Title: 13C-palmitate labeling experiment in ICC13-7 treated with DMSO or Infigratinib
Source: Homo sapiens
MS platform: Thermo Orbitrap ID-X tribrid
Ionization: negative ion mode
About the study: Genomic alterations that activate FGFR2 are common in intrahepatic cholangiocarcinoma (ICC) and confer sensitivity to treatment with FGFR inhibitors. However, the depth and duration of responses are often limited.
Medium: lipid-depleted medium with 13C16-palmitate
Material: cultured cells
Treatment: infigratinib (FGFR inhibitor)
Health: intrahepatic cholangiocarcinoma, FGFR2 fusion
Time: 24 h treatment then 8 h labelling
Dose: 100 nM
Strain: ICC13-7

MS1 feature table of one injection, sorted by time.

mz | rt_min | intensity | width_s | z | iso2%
351.218 | 2.24 | 9.6e4 | 6 | - | -
127.076 | 2.25 | 8.2e5 | 11 | 1 | -
140.006 | 2.25 | 5.4e5 | 3 | 1 | -
169.087 | 2.25 | 4.0e5 | 9 | 1 | -
154.026 | 2.25 | 2.6e5 | 6 | - | -
202.077 | 2.25 | 2.1e5 | 4 | - | -
197.061 | 2.25 | 2.1e5 | 6 | - | -
135.945 | 2.25 | 1.4e5 | 31 | - | -
115.076 | 2.27 | 8.5e5 | 3 | - | -
101.061 | 2.27 | 1.1e5 | 13 | - | -
113.061 | 2.27 | 8.8e4 | 16 | - | -
172.098 | 2.29 | 1.4e6 | 6 | 1 | -
140.006 | 2.29 | 7.6e5 | 6 | 1 | 21
159.066 | 2.29 | 4.1e5 | 15 | - | -
154.999 | 2.29 | 9.4e4 | 6 | - | -
333.091 | 2.31 | 8.6e5 | 17 | 1 | -
98.956 | 2.31 | 5.4e5 | 13 | - | -
184.991 | 2.31 | 3.8e5 | 3 | - | -
238.932 | 2.31 | 3.1e5 | 11 | - | -
197.061 | 2.31 | 2.8e5 | 4 | 1 | -
79.957 | 2.31 | 2.7e5 | 9 | - | -
193.123 | 2.31 | 1.4e5 | 11 | - | -
231.124 | 2.31 | 1.2e5 | 22 | - | -
279.021 | 2.31 | 9.2e4 | 9 | - | -
98.965 | 2.31 | 8.5e4 | 13 | - | -
147.085 | 2.32 | 1.5e6 | 9 | 1 | 2
169.087 | 2.32 | 4.8e5 | 6 | - | -
183.103 | 2.32 | 3.9e5 | 4 | - | -
242.176 | 2.34 | 1.2e6 | 15 | 1 | -
187.098 | 2.34 | 1.2e6 | 9 | 1 | -
96.961 | 2.34 | 4.6e5 | 9 | - | -
168.030 | 2.34 | 1.7e5 | 9 | - | -
179.035 | 2.34 | 1.5e5 | 3 | - | -
131.071 | 2.36 | 7.8e5 | 6 | - | -
184.991 | 2.36 | 6.9e5 | 9 | - | -
149.061 | 2.36 | 2.2e5 | 4 | - | -
202.081 | 2.36 | 1.3e5 | 6 | - | -
121.029 | 2.38 | 3.3e5 | 9 | - | -
197.061 | 2.38 | 2.7e5 | 6 | 1 | -
173.046 | 2.38 | 1.9e5 | 11 | - | -
137.025 | 2.39 | 1.3e6 | 6 | - | -
143.108 | 2.39 | 1.2e6 | 4 | - | -
217.042 | 2.41 | 6.3e5 | 13 | 1 | -
141.092 | 2.41 | 2.0e5 | 10 | - | -
137.024 | 2.43 | 1.2e6 | 6 | - | -
179.035 | 2.43 | 1.1e6 | 5 | 1 | -
131.071 | 2.43 | 1.0e6 | 9 | 1 | -
173.082 | 2.43 | 5.2e5 | 6 | 1 | -
195.103 | 2.43 | 3.0e5 | 7 | 1 | -
187.134 | 2.43 | 2.8e5 | 9 | - | -
171.066 | 2.43 | 2.5e5 | 19 | - | -
138.020 | 2.43 | 2.2e5 | 9 | - | -
136.017 | 2.43 | 1.3e5 | 11 | - | -
151.040 | 2.45 | 9.7e5 | 10 | 1 | -
121.029 | 2.45 | 9.7e5 | 6 | - | -
189.113 | 2.45 | 9.0e5 | 3 | 1 | -
192.981 | 2.45 | 4.9e5 | 3 | 1 | -
183.103 | 2.45 | 4.0e5 | 10 | - | -
147.066 | 2.45 | 3.7e5 | 6 | - | -
225.077 | 2.45 | 2.4e5 | 13 | 1 | -
187.061 | 2.45 | 2.1e5 | 11 | - | -
133.992 | 2.45 | 1.2e5 | 8 | - | -
211.064 | 2.45 | 1.2e5 | 11 | - | -
213.023 | 2.45 | 1.2e5 | 6 | - | -
131.071 | 2.46 | 4.1e5 | 7 | - | -
143.071 | 2.46 | 4.1e5 | 8 | - | -
149.061 | 2.49 | 1.5e6 | 9 | 1 | -
157.087 | 2.49 | 1.1e6 | 11 | 1 | -
173.118 | 2.49 | 8.6e5 | 9 | 1 | -
165.056 | 2.49 | 7.5e5 | 9 | 1 | -
170.068 | 2.49 | 4.6e5 | 11 | 2 | -
157.123 | 2.49 | 4.6e5 | 4 | - | -
185.082 | 2.49 | 4.4e5 | 9 | 1 | -
159.103 | 2.49 | 4.3e5 | 13 | 1 | -
85.030 | 2.49 | 4.1e5 | 6 | - | -
251.071 | 2.49 | 3.1e5 | 9 | - | -
187.134 | 2.49 | 2.2e5 | 7 | - | -
229.054 | 2.49 | 1.7e5 | 13 | - | -
271.065 | 2.49 | 1.1e5 | 13 | - | -
234.064 | 2.49 | 9.0e4 | 20 | - | -
257.176 | 2.49 | 8.5e4 | 11 | - | -
116.080 | 2.50 | 8.7e5 | 4 | - | -
137.025 | 2.50 | 2.9e5 | 5 | - | -
115.040 | 2.52 | 1.5e6 | 4 | 1 | -
165.056 | 2.52 | 9.6e5 | 4 | 1 | -
189.113 | 2.52 | 7.1e5 | 5 | 1 | -
157.123 | 2.52 | 4.7e5 | 5 | - | -
228.161 | 2.52 | 4.6e5 | 11 | - | -
113.061 | 2.52 | 3.4e5 | 7 | 1 | 14
159.103 | 2.52 | 3.0e5 | 12 | 1 | -
171.012 | 2.52 | 2.2e5 | 7 | - | -
141.056 | 2.52 | 2.2e5 | 9 | - | -
297.171 | 2.52 | 1.4e5 | 11 | - | -
152.986 | 2.52 | 9.8e4 | 5 | - | -
243.124 | 2.52 | 8.3e4 | 22 | - | -
129.056 | 2.54 | 1.3e6 | 5 | - | -
143.108 | 2.54 | 9.0e5 | 11 | - | -
159.066 | 2.54 | 7.0e5 | 9 | - | -
175.043 | 2.54 | 5.2e5 | 4 | - | -
137.024 | 2.54 | 5.1e5 | 9 | - | -
185.082 | 2.54 | 4.0e5 | 13 | - | -
117.929 | 2.54 | 3.6e5 | 4 | - | -
141.924 | 2.54 | 2.1e5 | 4 | - | -
161.082 | 2.54 | 2.1e5 | 12 | 1 | -
179.035 | 2.54 | 1.8e5 | 4 | - | -
194.906 | 2.54 | 1.3e5 | 7 | - | -
157.051 | 2.54 | 1.3e5 | 10 | - | -
175.043 | 2.56 | 1.1e6 | 12 | - | -
135.045 | 2.56 | 1.5e5 | 5 | - | -
103.040 | 2.56 | 1.4e5 | 28 | - | -
339.145 | 2.56 | 1.4e5 | 15 | - | -
122.033 | 2.56 | 1.1e5 | 8 | - | -
177.076 | 2.56 | 1.0e5 | 12 | - | -
313.129 | 2.56 | 1.0e5 | 13 | - | -
143.071 | 2.57 | 8.1e5 | 4 | 1 | -
145.087 | 2.57 | 4.5e5 | 4 | - | -
175.043 | 2.57 | 4.0e5 | 8 | - | -
134.895 | 2.59 | 9.0e5 | 9 | - | -
172.098 | 2.59 | 8.5e5 | 7 | 1 | -
129.092 | 2.59 | 6.9e5 | 7 | - | -
187.098 | 2.59 | 5.2e5 | 13 | - | -
199.098 | 2.59 | 5.1e5 | 18 | - | -
149.061 | 2.59 | 3.0e5 | 4 | - | -
101.061 | 2.59 | 2.2e5 | 4 | - | -
116.930 | 2.59 | 1.6e5 | 9 | - | -
243.033 | 2.59 | 1.4e5 | 11 | - | -
135.895 | 2.59 | 1.1e5 | 4 | - | -
118.927 | 2.59 | 1.1e5 | 14 | - | -
206.997 | 2.59 | 1.1e5 | 9 | - | -
184.991 | 2.59 | 1.0e5 | 9 | - | -
206.082 | 2.59 | 9.8e4 | 11 | - | -
180.016 | 2.59 | 9.0e4 | 3 | - | -
205.043 | 2.59 | 8.9e4 | 26 | - | -
134.895 | 2.61 | 4.6e5 | 7 | - | -
135.045 | 2.61 | 3.0e5 | 6 | 1 | -
171.066 | 2.61 | 3.0e5 | 11 | - | -
189.113 | 2.61 | 2.9e5 | 11 | - | -
127.076 | 2.61 | 2.4e5 | 11 | - | -
175.098 | 2.61 | 2.1e5 | 9 | - | -
171.103 | 2.61 | 1.7e5 | 7 | - | -
141.924 | 2.61 | 1.7e5 | 9 | - | -
194.906 | 2.61 | 1.7e5 | 24 | - | -
170.068 | 2.61 | 1.7e5 | 5 | 2 | -
155.071 | 2.61 | 1.1e5 | 23 | 1 | -
132.049 | 2.61 | 1.1e5 | 10 | - | -
76.970 | 2.63 | 1.6e6 | 15 | - | -
129.056 | 2.63 | 1.3e6 | 8 | - | -
172.098 | 2.63 | 9.5e5 | 10 | 1 | -
143.071 | 2.63 | 8.2e5 | 13 | 1 | -
185.118 | 2.63 | 5.4e5 | 4 | - | -
174.105 | 2.63 | 3.9e5 | 9 | 1 | -
117.929 | 2.63 | 3.7e5 | 27 | - | -
169.087 | 2.63 | 3.1e5 | 12 | 1 | -
227.092 | 2.63 | 2.0e5 | 22 | - | -
179.035 | 2.63 | 1.5e5 | 7 | - | -
113.061 | 2.63 | 1.4e5 | 19 | - | -
97.066 | 2.63 | 1.3e5 | 13 | - | -
237.134 | 2.63 | 1.1e5 | 11 | - | -
253.121 | 2.63 | 1.1e5 | 11 | - | -
77.970 | 2.63 | 8.5e4 | 88 | - | -
115.074 | 2.63 | 8.5e4 | 5 | - | -
124.991 | 2.64 | 1.5e6 | 6 | 1 | 5
175.043 | 2.64 | 1.2e6 | 15 | - | -
121.029 | 2.64 | 6.2e5 | 10 | - | -
115.040 | 2.64 | 2.8e5 | 11 | - | -
153.023 | 2.64 | 2.2e5 | 4 | - | -
136.892 | 2.64 | 1.3e5 | 7 | - | -
156.996 | 2.67 | 9.5e5 | 8 | 1 | 5
159.066 | 2.67 | 4.5e5 | 7 | - | -
207.069 | 2.67 | 4.2e5 | 24 | - | -
149.061 | 2.67 | 2.4e5 | 6 | - | -
115.078 | 2.67 | 2.2e5 | 4 | - | -
126.936 | 2.67 | 1.9e5 | 6 | - | -
305.116 | 2.67 | 1.8e5 | 15 | - | -
178.087 | 2.67 | 1.4e5 | 10 | - | -
236.060 | 2.67 | 1.3e5 | 11 | - | -
185.118 | 2.68 | 7.0e5 | 4 | 1 | -
156.996 | 2.68 | 5.4e5 | 7 | 1 | 8
136.892 | 2.68 | 2.8e5 | 20 | - | -
137.024 | 2.68 | 2.8e5 | 11 | - | -
153.022 | 2.68 | 1.9e5 | 9 | - | -
147.066 | 2.68 | 1.5e5 | 9 | - | -
131.071 | 2.70 | 1.4e6 | 5 | - | -
114.031 | 2.70 | 5.3e5 | 6 | - | -
145.087 | 2.70 | 5.1e5 | 10 | - | -
125.024 | 2.70 | 3.7e5 | 8 | - | -
205.981 | 2.70 | 3.3e5 | 9 | - | -
141.924 | 2.70 | 2.2e5 | 9 | - | -
179.035 | 2.70 | 1.5e5 | 6 | - | -
135.945 | 2.70 | 1.2e5 | 7 | - | -
80.965 | 2.70 | 1.0e5 | 15 | - | -
133.087 | 2.70 | 9.7e4 | 10 | - | -
139.009 | 2.70 | 8.7e4 | 4 | - | -
134.895 | 2.72 | 9.7e5 | 9 | - | -
171.066 | 2.72 | 2.3e5 | 7 | - | -
171.114 | 2.72 | 2.2e5 | 11 | 1 | 11
157.051 | 2.72 | 2.0e5 | 4 | - | -
204.034 | 2.74 | 1.5e6 | 9 | 1 | 5
82.946 | 2.74 | 1.1e6 | 9 | - | -
84.943 | 2.74 | 6.5e5 | 9 | - | -
